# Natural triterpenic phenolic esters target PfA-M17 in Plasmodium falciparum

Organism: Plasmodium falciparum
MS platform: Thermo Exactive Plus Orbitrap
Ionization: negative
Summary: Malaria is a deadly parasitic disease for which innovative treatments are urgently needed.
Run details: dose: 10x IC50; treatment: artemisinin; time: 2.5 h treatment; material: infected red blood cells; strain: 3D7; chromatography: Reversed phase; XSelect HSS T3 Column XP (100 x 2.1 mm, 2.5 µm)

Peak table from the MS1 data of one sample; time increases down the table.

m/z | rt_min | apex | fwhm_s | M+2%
555.326 | 18.07 | 4.1e5 | 6 | -
298.274 | 18.08 | 4.0e5 | 5 | -
253.191 | 18.09 | 2.2e6 | 5 | -
351.264 | 18.09 | 2.1e6 | 5 | -
525.425 | 18.10 | 8.5e5 | 4 | -
512.441 | 18.11 | 5.5e5 | 5 | -
300.180 | 18.12 | 3.1e6 | 6 | -
469.290 | 18.12 | 2.4e6 | 6 | -
507.342 | 18.12 | 2.2e6 | 6 | -
450.296 | 18.12 | 2.1e6 | 7 | -
287.196 | 18.12 | 1.9e6 | 6 | -
261.169 | 18.12 | 8.5e5 | 7 | -
459.306 | 18.12 | 7.4e5 | 13 | -
480.342 | 18.12 | 6.7e5 | 4 | -
343.222 | 18.12 | 5.7e5 | 9 | -
473.321 | 18.13 | 3.1e6 | 12 | -
525.352 | 18.13 | 2.5e6 | 7 | 5
332.169 | 18.13 | 1.5e6 | 8 | -
539.332 | 18.13 | 9.4e5 | 7 | -
454.326 | 18.13 | 7.6e5 | 7 | -
578.415 | 18.13 | 7.4e5 | 4 | -
400.232 | 18.13 | 7.0e5 | 10 | -
465.295 | 18.13 | 7.0e5 | 4 | -
386.253 | 18.13 | 6.1e5 | 13 | -
556.358 | 18.13 | 4.8e5 | 15 | -
511.409 | 18.13 | 3.9e6 | 6 | 5
499.301 | 18.13 | 1.6e6 | 9 | -
540.363 | 18.13 | 1.6e6 | 7 | -
256.227 | 18.13 | 6.9e5 | 7 | -
443.311 | 18.14 | 1.7e6 | 6 | -
424.089 | 18.14 | 1.2e6 | 8 | -
262.120 | 18.14 | 7.8e5 | 8 | -
497.321 | 18.14 | 6.4e5 | 8 | -
585.410 | 18.14 | 5.9e5 | 5 | -
475.277 | 18.15 | 3.5e6 | 6 | 4
471.305 | 18.15 | 3.3e6 | 6 | -
523.337 | 18.15 | 2.2e6 | 6 | -
484.337 | 18.15 | 1.8e6 | 6 | 7
308.147 | 18.15 | 1.4e6 | 7 | -
474.325 | 18.15 | 8.1e5 | 12 | -
413.356 | 18.15 | 6.0e5 | 6 | -
553.348 | 18.15 | 5.2e5 | 7 | -
454.281 | 18.15 | 4.9e5 | 3 | -
509.321 | 18.15 | 4.8e5 | 10 | -
510.353 | 18.15 | 4.6e5 | 8 | -
288.161 | 18.15 | 4.4e5 | 6 | -
636.493 | 18.15 | 4.1e5 | 9 | -
439.280 | 18.15 | 3.7e5 | 10 | -
529.347 | 18.16 | 3.9e6 | 6 | 6
524.368 | 18.16 | 6.5e5 | 27 | -
537.352 | 18.16 | 6.2e5 | 7 | -
472.289 | 18.16 | 5.5e5 | 4 | -
436.218 | 18.16 | 4.3e5 | 12 | -
317.207 | 18.17 | 2.7e6 | 7 | -
482.358 | 18.17 | 4.3e5 | 11 | -
470.321 | 18.18 | 1.5e6 | 7 | -
282.243 | 18.18 | 1.1e6 | 6 | -
362.217 | 18.18 | 6.4e5 | 6 | -
331.172 | 18.18 | 5.7e5 | 8 | -
310.165 | 18.19 | 1.2e6 | 10 | -
451.316 | 18.19 | 9.8e5 | 9 | -
543.363 | 18.19 | 8.0e5 | 8 | -
483.306 | 18.19 | 6.8e5 | 15 | -
441.296 | 18.19 | 5.4e5 | 20 | -
526.348 | 18.19 | 3.9e5 | 9 | -
284.186 | 18.20 | 2.8e6 | 12 | -
434.301 | 18.20 | 2.2e6 | 7 | -
526.420 | 18.20 | 1.2e6 | 12 | -
538.384 | 18.20 | 5.9e5 | 9 | -
576.400 | 18.20 | 5.1e5 | 4 | -
495.342 | 18.21 | 2.3e6 | 7 | -
255.170 | 18.21 | 1.8e6 | 7 | -
303.191 | 18.21 | 1.0e6 | 7 | -
513.353 | 18.21 | 7.1e5 | 23 | -
411.321 | 18.21 | 5.4e5 | 10 | -
538.348 | 18.21 | 4.3e5 | 11 | -
299.269 | 18.22 | 2.5e6 | 9 | -
483.342 | 18.22 | 5.9e5 | 7 | -
409.269 | 18.22 | 3.8e5 | 5 | -
527.441 | 18.23 | 6.5e5 | 6 | -
441.332 | 18.24 | 4.1e6 | 6 | 3
356.279 | 18.24 | 1.1e6 | 5 | -
370.258 | 18.24 | 9.0e5 | 8 | -
346.186 | 18.24 | 6.1e5 | 6 | -
384.274 | 18.24 | 5.9e5 | 5 | -
302.232 | 18.24 | 4.5e5 | 7 | -
471.342 | 18.24 | 4.1e5 | 6 | -
453.368 | 18.24 | 3.9e5 | 8 | -
270.205 | 18.25 | 1.2e6 | 4 | -
499.446 | 18.25 | 9.4e5 | 6 | -
455.347 | 18.25 | 4.3e5 | 6 | -
260.149 | 18.26 | 1.2e6 | 15 | -
497.358 | 18.26 | 9.8e5 | 11 | -
555.326 | 18.26 | 7.4e5 | 4 | -
512.368 | 18.26 | 5.9e5 | 13 | -
443.348 | 18.26 | 4.6e5 | 6 | -
304.175 | 18.27 | 3.9e6 | 6 | -
399.321 | 18.27 | 1.3e6 | 14 | -
566.451 | 18.27 | 9.7e5 | 7 | -
270.162 | 18.27 | 8.1e5 | 3 | -
539.368 | 18.27 | 4.2e5 | 10 | -
298.237 | 18.27 | 4.0e5 | 6 | -
352.248 | 18.27 | 3.7e6 | 4 | -
439.316 | 18.27 | 1.7e6 | 11 | -
328.284 | 18.27 | 1.0e6 | 5 | -
593.379 | 18.27 | 6.6e5 | 4 | -
412.269 | 18.27 | 6.2e5 | 4 | -
529.420 | 18.27 | 5.1e5 | 7 | -
286.237 | 18.28 | 1.3e6 | 8 | -
468.342 | 18.28 | 1.2e6 | 11 | -
284.149 | 18.28 | 1.2e6 | 10 | -
252.196 | 18.28 | 6.0e5 | 5 | -
354.264 | 18.28 | 5.7e5 | 6 | -
481.399 | 18.28 | 4.3e5 | 6 | -
340.284 | 18.28 | 4.1e5 | 7 | -
421.306 | 18.29 | 3.2e6 | 6 | -
399.358 | 18.29 | 1.7e6 | 7 | -
283.154 | 18.29 | 9.3e5 | 10 | -
425.337 | 18.29 | 8.7e5 | 8 | -
584.499 | 18.29 | 7.3e5 | 7 | -
426.285 | 18.29 | 3.9e5 | 6 | -
481.363 | 18.29 | 3.9e5 | 10 | -
468.306 | 18.30 | 3.0e6 | 5 | -
353.280 | 18.30 | 1.4e6 | 26 | -
506.358 | 18.30 | 5.2e5 | 7 | -
383.254 | 18.30 | 5.0e5 | 6 | -
355.295 | 18.30 | 4.2e5 | 13 | -
452.312 | 18.31 | 1.3e6 | 5 | -
536.368 | 18.31 | 1.1e6 | 6 | -
369.274 | 18.31 | 5.5e5 | 9 | -
327.264 | 18.31 | 4.4e5 | 7 | -
277.131 | 18.31 | 4.1e5 | 4 | -
315.264 | 18.31 | 4.0e5 | 6 | -
301.212 | 18.32 | 1.5e6 | 18 | -
335.210 | 18.32 | 1.4e6 | 8 | 37
293.186 | 18.32 | 6.7e5 | 5 | -
362.217 | 18.32 | 6.2e5 | 7 | -
520.374 | 18.32 | 3.8e5 | 5 | -
269.087 | 18.33 | 4.4e5 | 19 | -
428.311 | 18.34 | 2.0e6 | 11 | -
453.441 | 18.34 | 1.3e6 | 9 | -
436.316 | 18.34 | 5.7e5 | 8 | -
493.327 | 18.34 | 5.6e5 | 18 | -
345.194 | 18.34 | 4.4e5 | 5 | -
251.175 | 18.35 | 3.0e6 | 5 | -
262.180 | 18.35 | 3.9e5 | 6 | -
342.300 | 18.35 | 3.8e5 | 7 | -
373.233 | 18.36 | 9.6e5 | 8 | -
329.207 | 18.36 | 6.6e5 | 11 | -
349.189 | 18.36 | 3.9e5 | 6 | -
296.222 | 18.37 | 1.6e6 | 6 | -
556.358 | 18.37 | 6.3e5 | 5 | -
299.197 | 18.37 | 6.3e5 | 12 | -
509.321 | 18.38 | 7.9e5 | 5 | -
481.327 | 18.39 | 1.6e6 | 6 | -
438.285 | 18.39 | 5.6e5 | 4 | -
311.196 | 18.40 | 2.5e6 | 6 | -
523.337 | 18.40 | 2.3e6 | 4 | -
468.115 | 18.40 | 4.3e5 | 7 | -
937.237 | 18.40 | 4.1e5 | 6 | -
469.326 | 18.41 | 2.1e6 | 7 | -
454.280 | 18.41 | 1.8e6 | 4 | -
541.347 | 18.41 | 6.0e5 | 9 | -
470.311 | 18.41 | 5.3e5 | 4 | -
261.196 | 18.41 | 4.9e5 | 6 | -
612.420 | 18.41 | 4.1e5 | 8 | -
474.305 | 18.41 | 3.8e5 | 6 | -
525.353 | 18.42 | 4.2e6 | 6 | 5
456.295 | 18.42 | 1.5e6 | 5 | -
595.394 | 18.42 | 1.4e6 | 5 | -
526.337 | 18.42 | 1.2e6 | 4 | -
472.326 | 18.42 | 5.7e5 | 4 | -
458.311 | 18.42 | 4.1e5 | 6 | -
528.352 | 18.42 | 3.7e6 | 4 | 5
527.368 | 18.42 | 1.6e6 | 7 | -
541.384 | 18.42 | 1.1e6 | 5 | -
529.384 | 18.42 | 7.7e5 | 7 | -
459.295 | 18.42 | 4.3e5 | 4 | -
334.178 | 18.43 | 8.9e5 | 6 | 30
553.384 | 18.43 | 6.3e5 | 6 | -
545.379 | 18.43 | 4.9e5 | 8 | -
542.379 | 18.43 | 4.2e5 | 7 | -
598.441 | 18.44 | 1.4e6 | 6 | -
315.199 | 18.44 | 9.0e5 | 11 | -
287.204 | 18.44 | 5.1e5 | 8 | -
298.210 | 18.45 | 6.7e5 | 6 | -
266.139 | 18.46 | 2.0e6 | 4 | -
269.194 | 18.46 | 8.3e5 | 8 | -
401.337 | 18.46 | 6.9e5 | 8 | -
298.273 | 18.47 | 4.1e6 | 5 | -
294.243 | 18.47 | 6.9e5 | 8 | -
601.405 | 18.47 | 5.9e5 | 5 | -
368.315 | 18.47 | 5.1e5 | 6 | -
411.321 | 18.48 | 7.9e5 | 8 | -
491.347 | 18.48 | 5.0e5 | 5 | -
367.295 | 18.49 | 1.6e6 | 7 | -
318.190 | 18.49 | 4.8e5 | 7 | -
326.213 | 18.50 | 8.7e5 | 6 | -
332.222 | 18.50 | 4.6e5 | 7 | -
283.238 | 18.51 | 8.2e5 | 7 | -
285.181 | 18.51 | 7.3e5 | 6 | -
319.214 | 18.51 | 4.3e5 | 6 | -
356.206 | 18.52 | 3.3e6 | 6 | -
581.415 | 18.52 | 1.5e6 | 6 | -
493.363 | 18.52 | 7.3e5 | 7 | -
551.405 | 18.52 | 4.1e5 | 5 | -
547.410 | 18.53 | 2.3e6 | 4 | -
492.331 | 18.53 | 1.0e6 | 8 | -
636.493 | 18.53 | 4.7e5 | 13 | -
583.431 | 18.54 | 1.7e6 | 4 | -
551.368 | 18.54 | 1.0e6 | 4 | -
573.405 | 18.55 | 3.7e6 | 4 | 6
567.472 | 18.55 | 2.4e6 | 6 | 8
511.373 | 18.55 | 2.3e6 | 5 | -
370.258 | 18.55 | 2.1e6 | 6 | -
510.389 | 18.55 | 2.1e6 | 7 | -
565.420 | 18.55 | 1.7e6 | 4 | -
572.409 | 18.55 | 9.7e5 | 4 | -
583.467 | 18.55 | 7.6e5 | 6 | -
253.167 | 18.55 | 6.1e5 | 4 | -
510.342 | 18.55 | 3.7e5 | 9 | -
400.232 | 18.55 | 3.7e5 | 13 | -
535.373 | 18.55 | 3.7e5 | 5 | -
318.183 | 18.56 | 2.5e6 | 6 | 34
539.368 | 18.56 | 1.5e6 | 8 | -
337.285 | 18.56 | 1.0e6 | 8 | -
579.399 | 18.56 | 8.7e5 | 6 | -
255.178 | 18.56 | 6.7e5 | 13 | -
331.238 | 18.56 | 5.3e5 | 4 | -
523.373 | 18.57 | 3.5e6 | 4 | -
266.175 | 18.57 | 3.5e6 | 7 | -
426.321 | 18.57 | 5.6e5 | 4 | -
385.306 | 18.58 | 1.2e6 | 9 | -
294.206 | 18.59 | 1.1e6 | 6 | -
292.154 | 18.59 | 4.2e5 | 7 | -
429.332 | 18.60 | 4.2e5 | 11 | -
485.358 | 18.61 | 8.1e5 | 4 | -
545.379 | 18.62 | 1.7e6 | 5 | -
529.347 | 18.62 | 1.6e6 | 6 | -
269.186 | 18.62 | 1.5e6 | 6 | -
471.342 | 18.62 | 1.4e6 | 4 | -
559.394 | 18.62 | 1.4e6 | 4 | -
362.217 | 18.62 | 1.3e6 | 13 | -
457.400 | 18.62 | 1.0e6 | 15 | -
299.197 | 18.62 | 1.0e6 | 8 | -
365.243 | 18.62 | 9.2e5 | 7 | -
453.332 | 18.62 | 7.4e5 | 5 | -
542.415 | 18.62 | 7.3e5 | 5 | -
512.368 | 18.62 | 7.0e5 | 5 | -
401.300 | 18.62 | 6.5e5 | 5 | -
352.188 | 18.62 | 6.2e5 | 6 | -
299.149 | 18.62 | 6.0e5 | 7 | -
495.379 | 18.62 | 5.3e5 | 5 | -
543.399 | 18.62 | 4.8e5 | 4 | -
522.353 | 18.62 | 4.6e5 | 12 | -
526.337 | 18.62 | 4.6e5 | 6 | -
512.405 | 18.62 | 4.5e5 | 6 | -
512.321 | 18.62 | 4.2e5 | 4 | -
527.441 | 18.62 | 4.1e5 | 7 | -
362.196 | 18.62 | 4.0e5 | 6 | -
528.400 | 18.62 | 4.0e5 | 7 | -
348.199 | 18.62 | 3.9e5 | 5 | -
312.217 | 18.63 | 3.5e6 | 10 | -
455.348 | 18.63 | 2.5e6 | 4 | -
304.192 | 18.63 | 2.1e6 | 4 | -
469.363 | 18.63 | 1.2e6 | 14 | -
267.159 | 18.63 | 1.2e6 | 11 | -
285.189 | 18.63 | 5.9e5 | 12 | -
269.222 | 18.63 | 5.3e5 | 5 | -
338.173 | 18.63 | 4.6e5 | 7 | -
517.384 | 18.63 | 4.6e5 | 6 | -
470.395 | 18.63 | 4.3e5 | 8 | -
260.164 | 18.63 | 4.2e5 | 4 | -
284.149 | 18.64 | 3.3e6 | 4 | -
264.159 | 18.64 | 9.5e5 | 6 | -
409.342 | 18.64 | 6.9e5 | 7 | -
497.431 | 18.65 | 1.5e6 | 4 | -
305.186 | 18.65 | 7.9e5 | 8 | -
331.223 | 18.65 | 7.1e5 | 13 | -
279.159 | 18.65 | 5.1e5 | 5 | -
456.295 | 18.66 | 1.1e6 | 6 | -
413.301 | 18.66 | 1.1e6 | 10 | -
292.191 | 18.66 | 6.1e5 | 6 | -
251.175 | 18.66 | 5.4e5 | 7 | -
250.144 | 18.66 | 4.1e5 | 11 | -
475.337 | 18.67 | 9.4e5 | 6 | -
589.477 | 18.67 | 8.8e5 | 4 | -
390.284 | 18.67 | 6.2e5 | 4 | -
459.342 | 18.67 | 3.7e5 | 3 | -
334.222 | 18.68 | 4.2e6 | 4 | -
474.353 | 18.68 | 2.4e6 | 4 | -
252.159 | 18.68 | 2.0e6 | 16 | -
328.175 | 18.68 | 1.5e6 | 10 | -
292.176 | 18.68 | 1.5e6 | 6 | -
294.217 | 18.68 | 1.2e6 | 4 | -
291.170 | 18.68 | 1.0e6 | 4 | -
434.311 | 18.68 | 8.6e5 | 3 | -
501.353 | 18.68 | 7.3e5 | 7 | -
374.253 | 18.68 | 6.6e5 | 8 | -
547.431 | 18.68 | 6.2e5 | 4 | -
619.451 | 18.68 | 5.6e5 | 4 | -
406.279 | 18.68 | 4.6e5 | 5 | -
542.379 | 18.68 | 4.2e5 | 11 | -
282.147 | 18.69 | 3.9e6 | 4 | 35
462.306 | 18.69 | 5.9e5 | 4 | -
474.306 | 18.69 | 5.2e5 | 5 | -
307.190 | 18.69 | 4.5e5 | 3 | -
251.139 | 18.69 | 3.8e5 | 3 | -
501.333 | 18.69 | 3.7e5 | 3 | -
357.274 | 18.70 | 1.9e6 | 6 | -
527.368 | 18.70 | 1.4e6 | 10 | -
304.175 | 18.70 | 1.4e6 | 6 | -
303.191 | 18.70 | 7.1e5 | 8 | -
283.202 | 18.70 | 4.5e5 | 14 | -
255.159 | 18.70 | 4.5e5 | 12 | -
268.227 | 18.70 | 4.5e5 | 6 | -
470.322 | 18.71 | 2.5e6 | 4 | -
545.451 | 18.71 | 5.1e5 | 7 | -
556.394 | 18.71 | 4.8e5 | 9 | -
481.327 | 18.71 | 4.0e6 | 4 | -
531.399 | 18.71 | 1.8e6 | 5 | -
523.373 | 18.71 | 1.8e6 | 4 | -
467.311 | 18.71 | 1.7e6 | 5 | -
521.358 | 18.71 | 1.1e6 | 5 | -
439.352 | 18.71 | 1.0e6 | 5 | -
484.337 | 18.71 | 9.1e5 | 5 | -
515.368 | 18.71 | 7.8e5 | 7 | -
386.253 | 18.71 | 7.7e5 | 6 | -
483.342 | 18.71 | 7.4e5 | 6 | -
464.311 | 18.71 | 6.3e5 | 4 | -
306.181 | 18.71 | 5.6e5 | 8 | -
497.394 | 18.71 | 4.4e5 | 7 | -
508.373 | 18.71 | 3.8e5 | 10 | -
346.222 | 18.72 | 3.1e6 | 6 | -
519.342 | 18.72 | 2.8e6 | 4 | -
557.378 | 18.72 | 2.4e6 | 4 | -
422.290 | 18.72 | 1.4e6 | 6 | -
498.353 | 18.72 | 1.3e6 | 4 | -
439.316 | 18.72 | 1.1e6 | 11 | -
451.316 | 18.72 | 7.7e5 | 6 | -
457.327 | 18.72 | 6.4e5 | 11 | -
346.183 | 18.72 | 5.9e5 | 5 | -
382.306 | 18.72 | 5.8e5 | 7 | -
536.368 | 18.72 | 5.7e5 | 6 | -
468.342 | 18.72 | 5.7e5 | 7 | -
396.274 | 18.72 | 4.6e5 | 8 | -
436.305 | 18.72 | 4.3e5 | 5 | -
476.321 | 18.72 | 3.9e5 | 6 | -
551.441 | 18.72 | 3.9e5 | 6 | -
438.105 | 18.72 | 3.7e5 | 3 | -
537.352 | 18.73 | 4.2e6 | 4 | -
352.248 | 18.73 | 3.6e6 | 5 | -
424.305 | 18.73 | 3.1e6 | 6 | -
458.311 | 18.73 | 2.5e6 | 4 | -
426.321 | 18.73 | 2.1e6 | 6 | -
306.134 | 18.73 | 2.1e6 | 4 | -
428.300 | 18.73 | 1.9e6 | 4 | -
297.170 | 18.73 | 1.9e6 | 4 | -
412.305 | 18.73 | 1.6e6 | 4 | -
399.285 | 18.73 | 1.6e6 | 8 | -
469.326 | 18.73 | 1.6e6 | 7 | -
382.258 | 18.73 | 1.5e6 | 5 | -
272.149 | 18.73 | 1.5e6 | 6 | -
410.290 | 18.73 | 1.2e6 | 6 | -
305.172 | 18.73 | 1.2e6 | 4 | -
384.274 | 18.73 | 1.0e6 | 6 | -
540.400 | 18.73 | 9.4e5 | 7 | -
356.279 | 18.73 | 8.9e5 | 8 | -
346.239 | 18.73 | 8.3e5 | 6 | -
438.284 | 18.73 | 8.1e5 | 6 | -
444.295 | 18.73 | 7.7e5 | 6 | -
479.384 | 18.73 | 7.6e5 | 5 | -
341.207 | 18.73 | 7.4e5 | 9 | -
315.180 | 18.73 | 7.4e5 | 8 | -
394.294 | 18.73 | 5.9e5 | 4 | -
314.152 | 18.73 | 5.7e5 | 4 | -
427.316 | 18.73 | 5.7e5 | 7 | -
254.211 | 18.73 | 5.6e5 | 6 | -
257.186 | 18.74 | 3.1e6 | 6 | -
437.300 | 18.74 | 8.0e5 | 7 | -
482.358 | 18.74 | 7.8e5 | 4 | -
505.327 | 18.74 | 7.4e5 | 6 | -
328.248 | 18.74 | 6.5e5 | 6 | -
253.143 | 18.74 | 6.3e5 | 4 | -
423.285 | 18.74 | 6.0e5 | 5 | -
383.290 | 18.75 | 2.8e6 | 5 | -
613.404 | 18.75 | 2.5e6 | 4 | -
441.332 | 18.75 | 2.0e6 | 7 | -
575.368 | 18.75 | 2.0e6 | 4 | -
554.378 | 18.75 | 1.7e6 | 5 | -
538.384 | 18.75 | 1.2e6 | 7 | -
577.384 | 18.75 | 6.5e5 | 6 | -
440.300 | 18.75 | 6.4e5 | 7 | -
350.232 | 18.75 | 5.6e5 | 6 | -
594.410 | 18.75 | 5.4e5 | 11 | -
581.378 | 18.75 | 5.2e5 | 6 | -
398.253 | 18.75 | 5.1e5 | 9 | -
280.154 | 18.75 | 4.9e5 | 12 | -
599.389 | 18.75 | 4.5e5 | 6 | -
472.149 | 18.75 | 4.2e5 | 4 | -
